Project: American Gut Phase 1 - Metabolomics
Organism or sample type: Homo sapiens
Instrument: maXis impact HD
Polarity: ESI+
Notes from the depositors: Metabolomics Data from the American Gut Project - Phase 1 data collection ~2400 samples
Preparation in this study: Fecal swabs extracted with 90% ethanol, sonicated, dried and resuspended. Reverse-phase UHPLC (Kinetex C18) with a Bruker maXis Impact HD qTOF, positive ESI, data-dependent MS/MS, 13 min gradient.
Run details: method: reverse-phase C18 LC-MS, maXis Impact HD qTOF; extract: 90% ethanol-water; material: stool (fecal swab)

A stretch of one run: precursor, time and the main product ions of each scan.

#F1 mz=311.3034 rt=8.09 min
109.1030 43
164.1539 57
180.0479 53
185.1324 65
212.8627 45
215.1406 37
247.2402 59
269.3114 49
270.2764 100
273.8767 33
274.0844 65
275.1961 47
299.0928 65
309.1277 45

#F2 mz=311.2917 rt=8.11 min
85.1008 3
86.0944 4
88.0777 6
226.1176 4
270.2791 4
271.2823 3
311.2958 100

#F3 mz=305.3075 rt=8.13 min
112.0775 17
191.2227 38
213.1915 26
229.1878 23
305.3084 100

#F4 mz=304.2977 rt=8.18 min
78.0376 4
80.0517 3
113.0591 3
145.0968 3
221.8831 2
238.9900 2
287.2086 3
290.0945 2
302.2712 4
304.2991 100

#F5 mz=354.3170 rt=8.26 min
103.0572 9
147.0818 12
159.1115 15
165.1269 9
190.9075 11
227.2149 11
264.2691 10
285.0106 10
313.2927 45
314.0558 9
330.8226 10
331.3023 100
331.7676 9
331.8979 14
333.3073 10
335.2772 13
350.3220 15
354.3161 59

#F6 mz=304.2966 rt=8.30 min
80.0507 79
113.0603 100
163.9078 46
243.8556 67
286.8687 64
302.3009 69

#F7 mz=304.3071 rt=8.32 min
80.0476 100
95.0855 65
162.9056 58
165.1233 56
170.9126 42
189.1649 46

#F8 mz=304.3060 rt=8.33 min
80.0499 100
111.0706 26
134.8344 25
230.2533 22
236.1924 20
262.8293 26
302.2572 21
302.3111 52

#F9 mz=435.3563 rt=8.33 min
98.9836 100
161.0696 12
164.9875 13
165.1246 11
194.9934 11
195.9984 7
197.0138 7
210.9933 15
213.0028 11
214.9857 15
263.0917 6
267.0970 9
267.1793 10
283.0795 8
404.1905 7
431.3558 7
433.2963 18
435.3535 8

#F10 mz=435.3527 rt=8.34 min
98.9839 100
108.0452 7
113.0613 6
123.0797 8
164.9848 6
178.9997 6
184.8895 7
194.9948 6
197.0089 6
197.9993 6
213.0155 9
228.9925 8
261.1477 6
265.1849 9
267.1660 6
333.2634 7
431.7359 9
433.2947 14

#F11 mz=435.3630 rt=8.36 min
80.9751 8
90.0592 7
98.9218 6
98.9851 100
157.1002 8
176.9859 11
180.9787 9
181.9780 7
194.9925 12
195.9927 17
197.0063 7
213.0056 18
214.0058 7
279.0927 9
377.2678 9
418.3284 6
430.0304 7
433.2958 25

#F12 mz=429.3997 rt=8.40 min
81.0713 6
84.0915 10
109.1015 100
110.1033 9
127.1075 10
155.1817 6
163.0770 6
178.9988 10
193.0751 6
197.0107 8
235.2343 6
261.0862 6
332.1855 9
356.0803 5
393.3760 12
427.2037 5
427.2484 14
427.3004 25

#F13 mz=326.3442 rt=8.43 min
83.0789 8
84.0802 4
117.0709 6
152.1437 7
181.1115 7
187.2259 5
284.2913 41
285.2971 5
289.0833 4
310.2952 6
326.3395 100

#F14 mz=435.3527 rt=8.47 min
98.9847 100
116.9953 9
117.0717 4
147.0642 3
155.0113 4
160.9774 3
179.0020 6
180.9847 4
195.1801 4
198.9897 4
199.1720 3
214.9838 4
267.1747 5
433.2982 14

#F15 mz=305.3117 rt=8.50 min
80.0533 100
87.0445 26
93.0711 21
137.9661 27
166.0486 21
180.0989 24
231.0771 30
232.0322 44
262.8338 40

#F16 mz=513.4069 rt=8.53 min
114.0690 3
115.0779 4
117.0977 4
120.0638 4
175.1288 4
176.1383 6
184.9497 3
256.2654 6
272.8538 3
350.1530 7
375.3632 4
389.1641 4
460.1578 5
510.4015 8
510.5617 7
511.3062 3
511.3621 100
513.4139 80

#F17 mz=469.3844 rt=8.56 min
87.0438 6
101.0619 7
127.0165 7
160.9700 6
190.9042 7
287.1990 4
347.2208 4
379.2998 4
453.4031 5
466.5401 4
467.2429 4
467.2838 5
467.3380 20
467.5323 10
469.3897 100

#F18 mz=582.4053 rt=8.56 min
87.0447 22
100.0842 13
115.0749 16
117.0946 16
149.1021 13
162.9085 18
185.1337 12
215.0583 12
269.7217 16
272.9508 13
311.2951 22
313.2776 13
413.9888 12
550.6321 11
558.0179 58
576.0925 12
580.3801 12
582.3997 100

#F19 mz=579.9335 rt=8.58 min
81.0316 47
95.0860 47
99.0811 50
115.0744 100
115.1126 70
119.0870 50
123.1228 52
147.1135 50
157.1251 55
173.1556 50
264.2395 55
271.1817 58
311.2959 83
361.2458 58
562.5246 52
571.9052 48
576.5026 50
577.4825 68

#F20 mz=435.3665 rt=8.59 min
93.0712 4
98.1005 4
98.9841 100
101.0001 3
163.1346 3
179.0018 13
180.9946 5
181.9784 6
181.9977 3
194.9994 6
197.0094 4
210.9961 4
227.1986 3
267.1772 7
283.1006 7
351.1873 3
433.2990 13

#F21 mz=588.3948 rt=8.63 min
89.0603 16
117.0784 13
138.0568 10
173.1595 11
175.1280 12
200.1425 10
227.2004 90
244.9219 11
285.9475 16
311.2880 12
475.9944 19
496.0224 12
558.0156 58
559.0139 20
585.0721 12
585.4510 17
586.0505 100
588.3922 55

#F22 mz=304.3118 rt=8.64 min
80.0490 100
86.0946 34
123.0910 27
144.1011 46
159.0752 30
168.0796 49
242.1636 48
277.1193 28

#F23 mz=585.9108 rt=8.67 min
85.1049 11
138.0579 13
175.1313 16
186.0881 11
211.1999 10
227.2007 38
234.1872 12
247.8236 11
298.1356 10
304.0431 11
322.2031 10
393.9628 11
413.9882 17
494.0116 16
541.0118 11
558.0195 100
559.0154 11
585.9097 26

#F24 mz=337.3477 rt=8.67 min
81.0696 20
83.0864 37
93.0708 20
95.0835 13
97.0999 17
98.0936 23
109.0995 12
126.0997 22
127.1477 26
128.1054 18
137.1310 42
169.1561 23
170.1550 17
191.0561 14
266.1056 27
321.2708 17
321.3188 14
337.3505 100

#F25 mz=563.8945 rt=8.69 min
81.0717 10
171.1007 10
178.9989 11
227.2002 100
228.1958 10
229.1982 11
251.0462 10
261.1783 14
282.2790 24
283.2872 22
310.3107 90
311.3003 11
328.3422 14
415.3839 10
515.3146 11
561.3192 38
561.3580 32
562.3289 36

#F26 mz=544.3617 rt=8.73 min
85.1039 9
87.0437 7
88.0482 9
112.9991 8
117.0920 8
186.9643 9
227.2006 58
273.1857 7
275.8314 8
311.2869 13
343.1779 10
349.9757 10
422.1958 8
460.0446 8
494.0027 13
510.3463 9
518.3799 8
544.3586 100

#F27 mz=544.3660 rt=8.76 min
83.0886 11
86.0999 9
87.0452 21
117.0930 12
146.1112 8
168.0660 8
175.1355 9
194.8643 12
212.1637 9
228.2104 11
233.1808 9
244.1702 10
257.1942 11
303.2903 8
341.2621 9
351.2159 13
541.3480 10
544.3607 100

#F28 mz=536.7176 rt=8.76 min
81.0348 8
117.0917 25
118.0991 10
133.0806 8
146.1109 8
175.1319 23
177.1080 7
198.9105 7
215.1530 11
227.2026 13
241.9733 7
281.2956 14
282.2795 100
283.2783 13
363.1492 7
371.2466 8
419.2376 7
534.3600 8

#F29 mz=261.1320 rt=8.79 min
179.1028 8
180.1177 5
188.0617 9
189.0882 5
204.0854 5
215.1025 5
231.0312 14
244.1702 8
246.0528 6
261.1304 100

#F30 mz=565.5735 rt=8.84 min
87.0463 10
117.0880 12
233.1653 11
281.3029 17
282.2436 8
282.2818 69
283.2869 18
287.2055 11
299.3022 20
309.3323 14
310.3093 100
311.2790 8
311.3015 10
314.1860 11
327.3387 19
389.3043 8
563.5165 11
565.5657 80

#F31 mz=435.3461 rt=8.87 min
80.9712 4
87.0675 5
96.9479 4
98.9840 100
114.1227 4
116.9932 10
149.0235 4
164.9884 11
179.0078 5
186.1169 6
197.0084 4
197.1160 4
213.0020 8
267.1702 9
298.2089 4
419.3888 4
425.4917 4
433.2907 7

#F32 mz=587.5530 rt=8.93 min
96.8931 7
115.0782 12
117.0880 12
186.1166 8
190.9063 10
265.9442 9
286.2068 9
311.2999 8
331.9526 10
413.9779 10
455.9859 18
475.9880 12
535.6841 7
558.0173 21
585.3723 9
585.4708 21
586.0392 13
587.5473 100

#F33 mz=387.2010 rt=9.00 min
126.0935 14
173.1309 10
178.1652 9
194.1998 8
205.1957 5
226.2201 6
241.1021 7
282.2843 5
339.3446 7
341.1955 8
367.2959 8
380.8333 6
385.2553 17
385.3017 12
385.3469 8
385.3866 7
385.4492 12
387.1960 100

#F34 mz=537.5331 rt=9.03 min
87.0365 11
100.0757 22
154.1668 14
203.1300 12
241.0870 14
254.2494 11
278.0940 10
282.2811 100
283.2823 27
284.2918 21
285.0115 13
291.2370 11
299.3042 28
355.0924 15
369.7870 11
419.2315 14
478.3043 12
537.5378 79

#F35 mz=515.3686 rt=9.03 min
126.0036 75
166.0880 100
168.9237 34
190.9050 54
215.1440 51
236.2344 40
256.2612 69
274.2719 34
283.2526 43
305.1547 38
341.3091 60
381.3535 60
507.3174 32
512.4297 34
512.5062 68
512.5444 34
513.3917 34
513.4995 35

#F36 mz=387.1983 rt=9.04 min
149.1339 20
163.1071 6
182.9133 6
207.0590 9
223.0609 11
339.3525 9
341.1849 11
349.2847 5
354.3295 11
385.2564 18
385.2998 21
385.3448 10
387.1968 100

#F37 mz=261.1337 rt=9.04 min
135.0272 4
188.0189 9
202.9415 5
232.0315 5
261.1305 100

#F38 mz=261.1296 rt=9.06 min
163.1478 8
231.0301 7
261.1314 100

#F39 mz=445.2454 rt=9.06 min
107.9649 6
137.0588 8
184.8897 6
240.8728 9
289.2861 5
305.2554 5
341.1830 8
366.1303 8
385.3524 8
399.2410 17
404.2407 5
429.2328 6
430.0803 8
443.2586 7
443.3020 10
443.3412 37
443.4254 8
445.2415 100

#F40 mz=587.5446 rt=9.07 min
140.0925 2
147.1198 3
186.1222 2
208.9354 3
245.9328 2
246.9190 4
273.2964 2
314.9614 2
329.9686 3
387.7734 2
393.9734 3
413.9911 3
486.3124 3
529.3087 2
558.0156 11
559.0169 4
559.1644 3
587.5480 100

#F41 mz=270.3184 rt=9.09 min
85.1020 82
101.0736 65
117.0709 88
135.1148 53
163.1036 76
225.2237 65
227.2016 79
230.1386 100
234.2254 62

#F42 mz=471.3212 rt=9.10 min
95.0174 73
109.0936 40
115.0771 71
138.1303 90
171.1359 52
198.1359 56
203.1308 50
251.0572 100
258.0696 50
284.8105 56
339.3197 69
348.7395 44
383.0385 96
410.1900 35
468.5407 50
469.3958 94

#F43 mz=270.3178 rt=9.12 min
83.0849 6
97.1043 7
115.0573 7
125.0942 6
187.0968 7
201.1616 7
214.9126 6
217.1880 5
232.1427 6
241.2436 9
254.2136 9
268.7234 4
270.3153 100

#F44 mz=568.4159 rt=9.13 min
146.1112 3
233.1749 3
281.2952 27
282.2792 99
283.2814 26
284.2838 3
299.3067 19
300.3065 3
309.3248 19
310.3108 98
311.3135 27
312.3157 4
327.3401 19
328.3383 7
565.5668 100
566.5718 56

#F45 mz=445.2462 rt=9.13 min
85.0973 6
163.1054 4
190.1299 5
226.0381 5
275.2697 7
276.9989 5
329.1192 3
341.1955 5
384.2867 6
387.3623 5
400.2412 13
427.3588 6
428.3170 3
442.1565 10
442.4029 4
443.3397 42
445.2407 100

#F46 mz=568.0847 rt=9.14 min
115.0765 3
117.0935 6
175.1337 5
281.2946 9
282.2798 100
283.2824 18
299.3070 15
300.3089 5
309.3258 17
310.3110 93
311.3143 24
312.3121 5
327.3371 22
328.3398 6
565.5660 71
566.5672 44

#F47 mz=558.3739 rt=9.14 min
84.0431 27
87.0415 27
90.9769 24
99.0782 21
143.0841 26
208.8089 40
227.1975 25
228.1933 20
261.1787 23
276.2206 25
319.2104 22
393.0554 20
515.3152 39
543.5297 36
551.9033 29
555.4351 35
556.3905 36
558.3740 100

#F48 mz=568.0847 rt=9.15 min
117.0921 4
175.1346 6
281.2943 13
282.2793 100
283.2857 22
299.3081 11
300.3107 3
309.3276 12
310.3121 91
311.3148 29
327.3381 20
328.3389 5
565.5680 72
566.5660 33

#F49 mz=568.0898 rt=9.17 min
117.0893 6
175.1326 5
281.2962 16
282.2797 100
283.2827 19
299.3055 22
300.3037 3
309.3257 18
310.3104 99
311.3138 27
312.3179 4
327.3397 21
328.3436 6
565.5659 70
566.5698 35

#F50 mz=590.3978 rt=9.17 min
117.0925 7
133.1051 5
137.0577 6
140.0676 5
215.1493 8
269.0544 5
270.7356 6
282.2813 7
291.2191 6
313.2778 6
585.2308 6
587.4188 8
587.5460 100
588.3814 12
588.4919 7
588.5480 48
588.8740 8
590.4019 47

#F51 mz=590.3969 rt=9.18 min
117.0905 6
178.1012 5
179.0673 5
252.1609 5
273.2003 6
302.2095 10
310.3128 21
325.2223 5
327.3402 11
337.2728 6
351.1863 5
557.3585 5
567.0316 8
587.5508 100
588.1894 6
588.3714 6
588.5513 52
588.8876 7

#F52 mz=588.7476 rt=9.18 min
75.9823 18
81.0340 26
198.9795 17
215.1433 25
236.1527 19
242.9344 17
245.9394 18
263.9507 20
265.1629 18
287.9563 26
308.2878 18
367.3373 18
475.9948 20
516.8416 17
558.0054 37
586.0527 100
586.4468 19
586.9531 20

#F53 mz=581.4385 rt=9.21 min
117.0917 30
122.9744 12
175.1306 8
204.0869 8
215.1513 13
244.1639 11
246.8605 8
280.2648 12
296.2967 8
307.2478 8
310.3082 12
324.2925 9
399.9523 8
558.0319 14
579.3834 11
579.5427 11
579.8795 8
581.4437 100

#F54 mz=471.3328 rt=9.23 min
79.0544 4
84.0456 6
179.1421 4
216.9261 6
277.0016 5
301.1514 4
307.1101 3
329.1774 4
404.9839 3
409.1951 3
423.3373 4
426.3714 3
453.3157 5
468.4369 4
469.0226 4
469.2083 4
471.3282 100

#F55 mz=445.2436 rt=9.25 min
107.9677 18
113.0959 8
141.1245 7
155.1518 9
155.1801 9
215.1398 8
229.8036 12
230.2007 7
240.9953 9
243.1565 8
293.0913 9
293.2383 9
307.2945 9
399.2190 9
442.3599 10
443.2986 22
443.3381 55
445.2451 100

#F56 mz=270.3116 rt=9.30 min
85.1026 100
126.0920 40
168.0555 37
171.1177 28
189.1130 47
207.2096 47
211.1070 72
251.1698 33

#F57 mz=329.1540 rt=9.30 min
85.1026 8
89.0602 6
208.2019 7
221.2233 4
223.2162 11
243.7813 12
271.2876 5
283.1606 11
286.3148 5
289.1890 5
312.2927 5
327.1786 4
329.1541 100

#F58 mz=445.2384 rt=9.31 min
162.9025 7
163.1469 6
165.0947 8
178.0945 7
247.2121 7
251.8147 5
329.0505 5
341.0075 5
341.2061 10
359.0319 10
383.8957 6
399.2357 11
429.0846 5
429.1862 7
443.2663 11
443.3066 31
443.3362 60
445.2381 100

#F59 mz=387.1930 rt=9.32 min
87.0466 6
95.0839 5
219.0978 4
221.1365 6
283.1525 4
287.1541 4
299.1497 5
341.1951 27
368.3660 3
385.2452 11
385.2886 15
387.1977 100

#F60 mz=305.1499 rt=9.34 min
80.0469 100
162.1009 37
165.1265 47
175.0949 45
176.1174 47
184.8881 47
199.1725 53
211.1548 88
257.1363 37
272.1493 35
303.0951 35
303.1469 71
303.1755 53

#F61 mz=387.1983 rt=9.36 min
129.1040 4
177.1265 4
192.1507 4
209.1924 6
225.0447 4
282.0455 4
283.1453 4
339.3411 7
342.2035 5
355.0693 6
368.3691 8
384.4097 6
384.9341 3
385.1523 4
385.2191 12
385.2579 34
387.2035 100

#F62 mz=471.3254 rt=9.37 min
180.1051 70
243.2130 80
259.1071 100
279.2820 80
290.9368 77
426.3167 53
451.3189 60
452.3724 57
468.3120 77
468.3492 77
469.3911 70
469.4275 53

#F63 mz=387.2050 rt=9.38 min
83.0501 22
126.1254 19
140.0662 16
193.1239 21
203.1587 14
217.1563 20
341.1978 100
342.1953 17
344.0555 14
345.0740 12
369.0876 23
369.3053 20
371.2276 28
384.2971 23
385.1369 15
385.2049 12
385.2553 97
385.3022 41

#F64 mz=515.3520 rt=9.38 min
90.9762 4
139.0743 4
149.0468 4
172.1480 7
181.9601 4
190.9035 10
246.2279 6
283.2534 4
419.2128 4
446.2769 5
450.2893 4
458.2777 5
475.4176 4
507.0336 4
512.5081 10
513.3474 8
513.4058 4
515.3591 100

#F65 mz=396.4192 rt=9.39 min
103.0141 9
109.1071 6
117.0908 5
120.9541 12
138.0878 6
197.1249 7
201.1686 8
217.1279 10
239.1547 13
240.1426 7
296.2964 5
327.0435 7
334.2219 5
335.1833 8
379.3129 6
394.2074 7
394.2549 6
396.4232 100

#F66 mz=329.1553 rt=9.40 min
82.9463 9
98.9851 9
133.0699 14
141.1244 7
144.0964 8
149.0995 8
163.0002 13
184.1553 12
194.8702 8
228.0827 12
261.0765 8
285.8107 9
310.3088 14
311.3117 7
313.1527 11
327.2497 10
327.3853 12
329.1571 100

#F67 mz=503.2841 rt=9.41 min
80.9489 6
81.0306 8
98.9844 8
117.0563 7
155.0099 6
180.8767 8
208.9767 6
234.0417 6
363.2941 6
399.2352 6
429.0872 10
443.2794 11
457.2662 12
457.3795 10
459.3503 7
481.0028 6
501.3330 20
503.2856 100

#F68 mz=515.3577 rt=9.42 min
80.9465 4
89.0553 5
178.0947 4
190.8839 5
255.2256 5
256.2522 4
261.2243 6
271.1382 3
271.1953 5
276.1702 4
293.0632 4
350.1852 4
396.3435 5
468.3517 4
511.5730 5
512.5023 6
513.2778 8
515.3597 100

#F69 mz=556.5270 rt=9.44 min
87.0468 7
123.1162 6
203.1299 8
254.2874 8
255.2490 4
266.2849 13
270.2777 9
284.2959 11
285.3007 6
521.5252 5
538.5195 38
539.5165 15
540.5231 4
553.2951 6
553.3507 11
553.8411 5
554.4225 8
556.5334 100

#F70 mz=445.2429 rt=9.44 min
80.0577 4
119.0902 5
145.0983 4
163.0064 6
165.0918 4
263.2713 4
276.1167 6
296.1978 4
341.1890 4
399.2171 5
399.2495 4
400.2164 4
443.0568 7
443.2547 4
443.2967 30
443.3352 44
445.2431 100

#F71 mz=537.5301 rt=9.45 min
141.1613 9
206.8793 13
236.2382 34
262.1740 10
264.2669 12
281.2924 22
282.2791 100
282.3125 10
283.2478 12
286.3256 9
299.3049 21
300.3069 17
309.2120 9
443.7581 11
518.4987 9
520.4976 12
534.3249 9
537.5309 77

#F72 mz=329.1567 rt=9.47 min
90.9803 7
121.1011 10
207.1201 10
255.1533 7
283.1512 9
314.0387 6
327.2623 7
327.2970 5
327.3245 11
329.1585 100

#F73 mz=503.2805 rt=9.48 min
101.0576 6
181.8726 6
191.9067 7
220.0004 4
252.2320 6
335.8776 6
339.1004 5
353.2402 4
357.2082 9
359.2232 6
399.2919 5
457.2305 7
457.2839 17
458.2766 5
495.6779 5
501.2981 11
501.3293 8
503.2815 100

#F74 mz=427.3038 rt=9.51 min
90.9746 7
151.1441 4
177.1194 3
191.0995 4
247.8051 3
261.1839 5
267.8302 3
314.1369 3
344.1419 6
385.1692 5
425.2165 4
425.3219 6
427.3046 100
